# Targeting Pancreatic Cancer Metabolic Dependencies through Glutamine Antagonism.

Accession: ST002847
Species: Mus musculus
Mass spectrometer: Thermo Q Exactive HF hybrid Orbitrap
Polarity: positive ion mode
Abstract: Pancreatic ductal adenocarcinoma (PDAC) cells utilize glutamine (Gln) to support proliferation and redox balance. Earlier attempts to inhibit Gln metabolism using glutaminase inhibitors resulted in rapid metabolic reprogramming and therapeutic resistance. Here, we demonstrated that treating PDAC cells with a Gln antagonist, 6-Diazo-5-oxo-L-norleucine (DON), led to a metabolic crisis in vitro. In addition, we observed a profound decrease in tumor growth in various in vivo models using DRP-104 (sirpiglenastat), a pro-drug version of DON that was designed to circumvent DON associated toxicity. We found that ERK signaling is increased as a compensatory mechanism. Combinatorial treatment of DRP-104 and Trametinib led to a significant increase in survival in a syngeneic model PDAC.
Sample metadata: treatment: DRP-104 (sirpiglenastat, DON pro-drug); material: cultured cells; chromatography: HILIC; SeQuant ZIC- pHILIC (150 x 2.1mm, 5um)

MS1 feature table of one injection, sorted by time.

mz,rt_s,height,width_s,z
262.103,796,8.9e4,33,-
290.145,796,4.7e4,9,-
232.140,797,4.0e4,14,-
948.964,797,3.4e4,20,-
360.995,797,3.3e4,12,-
748.616,799,4.3e4,55,-
81.034,799,3.2e4,26,-
494.105,799,3.2e4,12,-
168.069,800,9.9e4,9,-
184.029,800,7.3e4,8,-
77.967,800,5.9e4,12,-
77.989,800,5.8e4,7,-
121.863,800,5.2e4,8,-
179.048,800,4.4e4,92,-
305.000,800,4.2e4,16,-
164.930,800,3.9e4,8,-
220.925,801,4.8e4,11,-
947.961,803,4.1e4,33,-
198.943,804,5.7e4,16,-
77.990,804,5.1e4,5,-
380.110,804,3.2e4,13,-
121.863,805,5.9e4,13,-
121.820,805,5.4e4,5,-
77.990,806,4.9e4,12,-
948.211,808,6.9e4,44,2
121.841,808,6.7e4,26,-
418.841,808,3.3e4,16,-
176.961,809,2.4e5,80,-
380.856,809,6.3e4,20,-
121.818,809,5.5e4,12,-
358.874,809,5.3e4,19,-
256.927,811,1.9e5,16,-
251.069,811,7.9e4,52,-
244.078,811,4.9e4,14,-
77.988,811,4.9e4,5,-
193.134,811,4.0e4,32,-
383.114,811,3.5e4,10,-
360.139,811,3.3e4,24,-
212.150,812,1.5e5,42,-
278.909,812,1.3e5,17,-
336.892,812,1.2e5,14,-
948.461,812,7.7e4,45,-
261.036,812,7.1e4,14,-
316.894,812,5.4e4,24,-
77.967,812,5.2e4,16,-
225.015,812,4.6e4,13,-
140.011,812,3.9e4,19,-
309.093,813,1.8e5,118,-
237.015,813,6.1e4,12,-
77.989,813,5.4e4,9,-
276.154,813,4.0e4,33,-
212.126,813,3.9e4,23,-
396.859,813,3.3e4,17,-
212.063,813,3.2e4,21,-
219.005,814,1.4e5,14,-
198.097,814,1.1e5,12,-
268.102,814,9.1e4,16,-
313.028,814,6.9e4,13,-
163.133,814,5.6e4,131,-
273.036,814,4.3e4,14,-
121.861,816,4.3e4,5,-
212.040,817,1.1e5,12,-
212.206,817,5.1e4,43,-
310.086,818,6.4e4,54,-
97.029,820,1.2e5,7,-
77.978,820,3.8e4,11,-
142.086,820,3.7e4,76,-
212.151,822,1.7e5,14,-
205.082,822,1.1e5,14,-
121.820,822,5.3e4,19,-
77.967,822,4.7e4,8,-
152.057,822,3.5e4,13,-
103.956,825,1.3e5,70,-
121.863,825,6.0e4,18,-
487.369,825,3.6e4,13,-
212.038,826,1.5e5,12,1
121.841,826,7.1e4,9,-
212.207,826,4.9e4,32,-
292.981,826,3.4e4,16,-
97.029,827,2.6e5,14,-
237.910,827,5.8e4,144,-
329.076,827,5.1e4,12,-
111.092,827,3.6e4,52,-
217.106,827,3.5e4,58,-
258.110,827,3.2e4,31,-
464.974,827,3.1e4,18,-
589.042,829,2.2e5,18,1
426.989,829,1.4e5,18,-
77.967,829,5.8e4,22,-
184.119,829,5.8e4,12,-
611.023,829,5.7e4,20,-
77.990,829,5.7e4,13,-
204.087,829,5.7e4,40,-
211.983,829,5.3e4,22,-
748.617,829,5.1e4,20,-
502.984,829,4.3e4,16,-
77.978,829,3.6e4,16,-
809.008,829,3.6e4,13,-
665.037,829,3.5e4,18,-
228.231,829,3.5e4,121,-
121.818,830,6.3e4,24,-
567.060,830,5.2e4,15,-
211.365,830,3.9e4,28,-
212.828,830,3.3e4,20,-
168.069,831,1.5e5,59,-
121.842,831,7.1e4,12,-
121.864,831,6.2e4,11,-
77.990,831,5.1e4,13,-
241.154,831,4.7e4,40,-
213.122,831,4.1e4,124,-
212.151,834,1.6e5,10,-
815.697,835,5.9e4,138,-
77.991,835,4.8e4,6,-
191.066,836,1.0e5,14,-
77.991,836,4.9e4,9,-
348.069,836,3.2e4,18,-
212.149,837,1.1e5,9,-
121.821,840,5.3e4,8,-
77.969,840,4.7e4,17,-
121.843,841,5.9e4,13,-
121.866,841,5.2e4,9,-
244.190,841,3.4e4,255,-
377.013,844,5.3e4,18,-
77.992,844,4.6e4,14,-
412.050,845,1.8e5,17,-
180.044,845,7.0e4,13,-
438.987,845,6.4e4,19,-
432.979,845,3.6e4,18,-
454.990,845,3.4e4,18,-
77.980,845,3.2e4,10,-
176.037,846,9.1e4,11,-
228.195,846,9.0e4,126,-
258.662,846,3.5e4,21,-
77.990,848,4.9e4,8,-
121.820,848,4.6e4,11,-
77.968,848,4.1e4,17,-
193.133,848,3.7e4,68,-
77.979,848,3.5e4,34,-
140.011,850,3.9e4,15,-
241.154,850,3.4e4,124,-
225.015,852,1.9e5,14,-
207.005,852,1.4e5,13,-
243.026,852,1.3e5,13,-
261.036,852,1.0e5,17,-
109.029,852,4.5e4,13,-
748.616,852,3.8e4,48,-
278.063,852,3.4e4,15,-
212.153,853,6.2e4,10,-
142.086,853,3.5e4,189,-
243.143,855,9.4e4,19,-
449.075,857,8.4e4,14,-
77.991,857,3.8e4,9,-
121.864,857,3.5e4,9,-
453.082,858,5.3e4,16,-
235.912,861,2.6e5,156,-
370.072,861,9.7e4,13,-
374.079,861,6.2e4,12,-
121.844,862,4.3e4,4,-
121.821,862,4.2e4,14,-
121.865,862,3.9e4,13,-
212.152,864,7.3e4,13,-
147.983,864,7.2e4,142,-
212.040,866,7.0e4,14,-
77.968,867,3.5e4,12,-
212.150,868,1.1e5,27,-
104.088,871,9.3e4,5,-
121.839,871,5.7e4,9,-
77.989,871,4.8e4,8,-
263.086,871,4.1e4,14,-
262.906,872,7.1e4,30,-
104.126,873,1.4e5,8,-
220.925,873,7.8e4,35,-
198.943,873,6.7e4,36,-
164.930,876,7.1e4,59,-
340.079,876,4.2e4,17,-
254.938,877,3.8e4,89,-
300.890,879,7.5e4,28,-
77.967,879,6.3e4,8,-
330.072,879,6.0e4,60,-
340.080,879,5.4e4,17,-
261.036,879,4.7e4,14,-
906.665,879,3.5e4,8,-
104.145,880,1.0e5,9,-
77.989,880,7.7e4,6,-
121.840,881,9.1e4,6,-
77.989,881,7.4e4,10,-
77.978,881,6.8e4,13,-
121.818,881,6.7e4,8,-
830.945,881,4.5e4,37,-
77.955,881,4.3e4,8,-
508.001,881,4.3e4,60,-
360.139,881,3.3e4,13,-
77.967,883,1.1e5,6,-
313.063,883,7.4e4,12,-
134.045,883,3.3e4,16,-
121.819,884,1.1e5,13,-
291.081,884,4.6e4,10,-
121.885,884,4.5e4,16,-
121.855,884,3.7e4,23,-
77.995,884,3.1e4,25,-
